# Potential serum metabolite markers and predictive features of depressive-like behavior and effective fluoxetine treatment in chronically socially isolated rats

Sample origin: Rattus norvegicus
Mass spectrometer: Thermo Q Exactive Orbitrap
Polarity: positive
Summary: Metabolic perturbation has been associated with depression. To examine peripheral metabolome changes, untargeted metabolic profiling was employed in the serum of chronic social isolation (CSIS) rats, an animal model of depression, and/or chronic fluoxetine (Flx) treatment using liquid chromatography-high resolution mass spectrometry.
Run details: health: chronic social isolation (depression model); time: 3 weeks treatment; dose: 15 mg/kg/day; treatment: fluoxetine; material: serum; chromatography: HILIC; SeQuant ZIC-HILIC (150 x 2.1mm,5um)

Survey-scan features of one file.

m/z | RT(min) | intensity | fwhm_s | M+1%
84.044 | 2.98 | 2.4e5 | 121 | -
326.377 | 3.03 | 9.5e5 | 13 | -
317.061 | 3.03 | 9.3e5 | 13 | -
357.156 | 3.03 | 7.4e5 | 16 | -
84.057 | 3.03 | 6.5e5 | 124 | -
749.203 | 3.03 | 6.1e5 | 13 | -
120.065 | 3.03 | 4.9e5 | 16 | -
705.404 | 3.03 | 2.2e5 | 13 | -
168.048 | 3.03 | 1.6e5 | 10 | -
238.137 | 3.08 | 1.0e6 | 35 | -
60.045 | 3.08 | 6.0e5 | 98 | -
238.001 | 3.08 | 3.7e5 | 26 | -
238.198 | 3.08 | 3.2e5 | 13 | -
641.218 | 3.08 | 2.2e5 | 26 | -
101.071 | 3.08 | 1.8e5 | 36 | -
238.126 | 3.14 | 9.5e5 | 23 | -
238.057 | 3.14 | 8.8e5 | 23 | -
238.133 | 3.14 | 8.1e5 | 26 | -
125.010 | 3.14 | 4.7e5 | 23 | -
152.062 | 3.14 | 3.4e5 | 23 | -
130.065 | 3.14 | 3.1e5 | 23 | -
167.039 | 3.14 | 2.7e5 | 23 | -
127.053 | 3.14 | 2.5e5 | 23 | -
67.042 | 3.14 | 2.5e5 | 49 | -
240.079 | 3.19 | 1.6e6 | 19 | -
115.053 | 3.19 | 1.6e6 | 26 | -
721.209 | 3.19 | 1.5e6 | 16 | 46
129.070 | 3.19 | 1.4e6 | 19 | 17
115.054 | 3.19 | 1.4e6 | 23 | -
141.010 | 3.19 | 1.2e6 | 23 | -
140.026 | 3.19 | 1.1e6 | 23 | -
168.080 | 3.19 | 1.1e6 | 19 | -
153.069 | 3.19 | 1.1e6 | 19 | -
475.190 | 3.19 | 1.1e6 | 23 | 32
116.061 | 3.19 | 9.9e5 | 23 | -
144.093 | 3.19 | 7.3e5 | 19 | -
248.083 | 3.19 | 5.6e5 | 23 | -
177.046 | 3.19 | 5.3e5 | 19 | -
240.055 | 3.19 | 4.6e5 | 23 | -
240.138 | 3.19 | 4.3e5 | 19 | -
237.091 | 3.19 | 3.4e5 | 23 | -
141.069 | 3.19 | 2.9e5 | 23 | -
67.053 | 3.19 | 2.8e5 | 19 | -
143.007 | 3.19 | 2.7e5 | 23 | -
60.274 | 3.19 | 2.5e5 | 23 | -
83.057 | 3.19 | 2.5e5 | 19 | -
91.053 | 3.19 | 2.5e5 | 19 | -
89.038 | 3.19 | 2.4e5 | 23 | -
185.120 | 3.19 | 2.3e5 | 19 | -
149.015 | 3.19 | 2.2e5 | 23 | -
182.036 | 3.19 | 2.2e5 | 29 | -
139.011 | 3.19 | 1.6e5 | 23 | -
67.053 | 3.19 | 1.5e5 | 26 | -
154.077 | 3.24 | 1.0e6 | 23 | 21
138.994 | 3.24 | 6.5e5 | 19 | -
143.085 | 3.24 | 6.5e5 | 23 | -
142.023 | 3.24 | 5.8e5 | 16 | -
130.077 | 3.24 | 5.6e5 | 23 | -
101.037 | 3.24 | 5.4e5 | 19 | -
83.063 | 3.24 | 4.8e5 | 22 | -
137.014 | 3.24 | 4.4e5 | 23 | -
172.088 | 3.24 | 4.3e5 | 23 | -
118.065 | 3.24 | 4.1e5 | 26 | -
114.010 | 3.24 | 4.0e5 | 19 | -
144.056 | 3.24 | 2.8e5 | 26 | -
116.057 | 3.24 | 2.8e5 | 26 | -
154.041 | 3.24 | 2.7e5 | 19 | -
138.009 | 3.24 | 2.7e5 | 19 | -
154.073 | 3.24 | 2.3e5 | 29 | -
91.950 | 3.24 | 2.2e5 | 23 | -
103.053 | 3.24 | 2.2e5 | 16 | -
366.336 | 3.24 | 2.0e5 | 42 | -
77.038 | 3.24 | 1.9e5 | 26 | -
142.077 | 3.24 | 1.9e5 | 26 | -
587.173 | 3.30 | 9.4e5 | 13 | -
137.045 | 3.35 | 5.3e5 | 13 | -
264.053 | 3.35 | 3.1e5 | 16 | -
148.075 | 3.40 | 4.4e5 | 13 | -
375.209 | 3.40 | 3.3e5 | 16 | -
280.047 | 3.40 | 3.1e5 | 16 | -
152.070 | 3.40 | 1.8e5 | 10 | -
61.037 | 3.46 | 1.4e6 | 13 | -
640.440 | 3.46 | 6.3e5 | 13 | 41
184.060 | 3.46 | 4.3e5 | 22 | -
227.102 | 3.46 | 4.0e5 | 32 | -
335.021 | 3.46 | 3.7e5 | 16 | -
170.117 | 3.46 | 3.6e5 | 16 | -
170.081 | 3.46 | 6.2e4 | 19 | -
104.107 | 3.51 | 9.6e5 | 22 | -
284.330 | 3.51 | 5.4e5 | 13 | -
102.062 | 3.51 | 4.6e5 | 13 | -
250.458 | 3.51 | 2.4e5 | 16 | -
255.064 | 3.51 | 1.8e5 | 13 | -
102.061 | 3.51 | 1.6e5 | 16 | -
350.268 | 3.51 | 1.2e5 | 13 | -
250.465 | 3.51 | 9.8e4 | 16 | -
124.039 | 3.51 | 6.2e4 | 22 | -
177.066 | 3.51 | 6.1e4 | 19 | -
61.042 | 3.56 | 1.6e6 | 13 | -
253.048 | 3.56 | 1.1e6 | 19 | -
103.063 | 3.56 | 9.3e5 | 16 | -
61.043 | 3.56 | 8.5e5 | 13 | -
61.034 | 3.56 | 7.5e5 | 13 | -
206.073 | 3.56 | 6.8e5 | 13 | -
61.027 | 3.56 | 6.4e5 | 13 | -
72.081 | 3.56 | 1.7e5 | 61 | -
194.117 | 3.56 | 1.4e5 | 22 | -
333.162 | 3.56 | 1.2e5 | 13 | -
368.351 | 3.56 | 7.1e4 | 16 | -
121.028 | 3.61 | 1.6e6 | 13 | -
363.209 | 3.61 | 8.3e5 | 13 | -
196.060 | 3.61 | 7.6e5 | 13 | -
139.050 | 3.61 | 6.1e5 | 16 | -
83.058 | 3.61 | 3.7e5 | 22 | -
151.061 | 3.61 | 3.7e5 | 13 | -
294.063 | 3.61 | 3.5e5 | 16 | -
488.062 | 3.61 | 3.1e5 | 16 | -
471.036 | 3.61 | 1.6e5 | 13 | -
305.167 | 3.61 | 1.4e5 | 13 | -
66.034 | 3.61 | 8.9e4 | 26 | -
390.335 | 3.61 | 6.8e4 | 13 | -
214.253 | 3.72 | 1.1e6 | 13 | -
151.061 | 3.72 | 8.3e5 | 13 | -
168.065 | 3.72 | 5.0e5 | 23 | -
105.066 | 3.72 | 2.2e5 | 13 | -
283.103 | 3.72 | 2.0e5 | 13 | -
389.224 | 3.72 | 1.8e5 | 22 | -
281.148 | 3.72 | 1.6e5 | 13 | -
88.075 | 3.72 | 1.2e5 | 26 | -
123.085 | 3.72 | 1.2e5 | 26 | -
145.985 | 3.72 | 6.8e4 | 22 | -
150.055 | 3.78 | 5.8e5 | 20 | -
147.091 | 3.89 | 1.5e6 | 16 | -
71.989 | 3.89 | 8.0e5 | 13 | -
529.229 | 3.89 | 7.6e5 | 13 | -
120.081 | 3.89 | 7.0e5 | 13 | -
228.268 | 3.89 | 6.5e5 | 10 | -
152.050 | 3.89 | 6.0e5 | 19 | -
105.069 | 3.89 | 5.5e5 | 13 | -
224.103 | 3.89 | 5.2e5 | 13 | -
257.112 | 3.89 | 4.7e5 | 16 | -
225.106 | 3.89 | 2.9e5 | 13 | -
121.088 | 3.89 | 2.1e5 | 13 | -
77.038 | 3.94 | 8.0e5 | 16 | -
83.058 | 3.94 | 5.8e5 | 23 | -
118.065 | 3.94 | 5.5e5 | 23 | -
191.063 | 3.94 | 5.1e5 | 23 | -
103.053 | 3.94 | 4.4e5 | 16 | -
205.078 | 3.94 | 4.1e5 | 16 | -
130.065 | 3.94 | 3.0e5 | 23 | -
122.096 | 3.94 | 2.2e5 | 26 | -
79.053 | 3.94 | 2.0e5 | 13 | -
90.036 | 3.94 | 1.6e5 | 13 | -
90.055 | 4.00 | 9.5e5 | 16 | -
112.050 | 4.00 | 8.6e5 | 19 | -
154.061 | 4.00 | 7.2e5 | 16 | -
84.057 | 4.00 | 6.7e5 | 65 | -
60.045 | 4.00 | 6.5e5 | 69 | -
91.053 | 4.00 | 1.2e5 | 23 | -
74.060 | 4.00 | 8.8e4 | 46 | -
272.258 | 4.05 | 6.3e5 | 9 | -
64.016 | 4.05 | 4.0e5 | 55 | -
165.046 | 4.10 | 1.6e6 | 13 | 17
128.062 | 4.10 | 1.4e6 | 13 | 12
151.031 | 4.10 | 1.1e6 | 13 | -
60.023 | 4.10 | 9.7e5 | 13 | -
115.054 | 4.10 | 9.1e5 | 13 | -
165.028 | 4.10 | 8.8e5 | 13 | -
237.105 | 4.10 | 8.6e5 | 13 | -
129.070 | 4.10 | 8.4e5 | 13 | -
140.026 | 4.10 | 6.7e5 | 13 | -
141.010 | 4.10 | 6.7e5 | 13 | -
154.077 | 4.10 | 6.5e5 | 13 | -
153.070 | 4.10 | 6.4e5 | 13 | -
116.061 | 4.10 | 5.8e5 | 13 | -
168.080 | 4.10 | 4.5e5 | 13 | -
143.085 | 4.10 | 4.2e5 | 10 | -
130.077 | 4.10 | 3.5e5 | 10 | -
144.093 | 4.10 | 3.2e5 | 10 | -
177.046 | 4.10 | 2.8e5 | 13 | -
248.083 | 4.10 | 2.7e5 | 10 | -
105.042 | 4.10 | 2.6e5 | 65 | -
356.351 | 4.10 | 2.3e5 | 10 | -
144.057 | 4.10 | 2.1e5 | 10 | -
174.127 | 4.10 | 1.6e5 | 138 | -
101.037 | 4.10 | 1.5e5 | 13 | -
374.361 | 4.16 | 3.5e5 | 13 | -
330.336 | 4.21 | 7.9e5 | 13 | -
402.357 | 4.21 | 4.1e5 | 10 | -
181.053 | 4.21 | 2.0e5 | 33 | -
517.329 | 4.26 | 1.1e6 | 17 | -
500.303 | 4.26 | 7.5e5 | 20 | 24
390.356 | 4.26 | 5.5e5 | 13 | 18
464.282 | 4.26 | 5.0e5 | 20 | -
482.292 | 4.26 | 2.6e5 | 16 | 22
230.175 | 4.26 | 1.7e5 | 13 | -
267.115 | 4.26 | 8.4e4 | 16 | -
141.102 | 4.26 | 6.9e4 | 10 | -
184.169 | 4.26 | 4.6e4 | 20 | -
104.107 | 4.32 | 8.3e5 | 17 | -
